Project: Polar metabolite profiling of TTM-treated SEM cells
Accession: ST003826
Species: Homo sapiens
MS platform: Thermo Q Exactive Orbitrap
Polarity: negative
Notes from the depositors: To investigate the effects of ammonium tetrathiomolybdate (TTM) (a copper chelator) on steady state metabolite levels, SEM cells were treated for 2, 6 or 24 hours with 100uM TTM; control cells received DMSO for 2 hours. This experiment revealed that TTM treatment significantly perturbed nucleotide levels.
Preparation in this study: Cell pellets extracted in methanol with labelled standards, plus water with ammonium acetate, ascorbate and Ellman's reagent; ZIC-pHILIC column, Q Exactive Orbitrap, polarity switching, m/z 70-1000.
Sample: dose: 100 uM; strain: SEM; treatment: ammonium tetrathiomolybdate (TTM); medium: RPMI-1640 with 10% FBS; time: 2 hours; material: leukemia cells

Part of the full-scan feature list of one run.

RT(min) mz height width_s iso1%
13.18 155.000 2.8e5 12 -
13.18 397.062 2.3e5 36 -
13.20 430.062 2.2e5 100 -
13.22 283.009 3.5e5 65 -
13.22 141.019 2.6e5 111 -
13.24 215.019 1.1e6 17 -
13.24 169.014 6.3e5 28 -
13.24 280.039 2.0e5 47 -
13.26 393.067 1.5e6 20 10
13.26 143.976 1.5e6 15 -
13.26 204.999 1.4e6 15 -
13.26 369.046 2.7e5 111 -
13.28 403.052 8.7e5 65 -
13.28 132.030 5.3e5 15 -
13.28 204.015 4.6e5 14 -
13.28 113.978 3.0e5 14 -
13.28 218.030 2.4e5 17 -
13.28 174.040 2.2e5 17 -
13.28 267.035 2.0e5 21 -
13.30 213.004 1.4e6 15 10
13.30 171.030 5.4e5 58 -
13.30 297.036 2.3e5 17 -
13.32 130.014 3.4e5 12 -
13.32 286.020 3.1e5 57 -
13.32 314.999 3.0e5 21 -
13.34 201.999 4.3e5 15 -
13.38 228.999 7.0e5 15 -
13.38 346.041 3.2e5 66 -
13.38 388.051 2.4e5 85 -
13.38 296.041 2.0e5 100 -
13.40 315.035 1.4e6 35 -
13.40 316.031 8.3e5 30 -
13.40 270.025 7.8e5 40 -
13.40 355.030 3.6e5 175 -
13.40 115.999 1.9e5 13 -
13.41 370.041 5.0e5 30 -
13.41 313.930 2.3e5 20 -
13.41 447.041 2.1e5 33 -
13.43 174.988 5.9e5 13 -
13.43 394.061 4.1e5 21 -
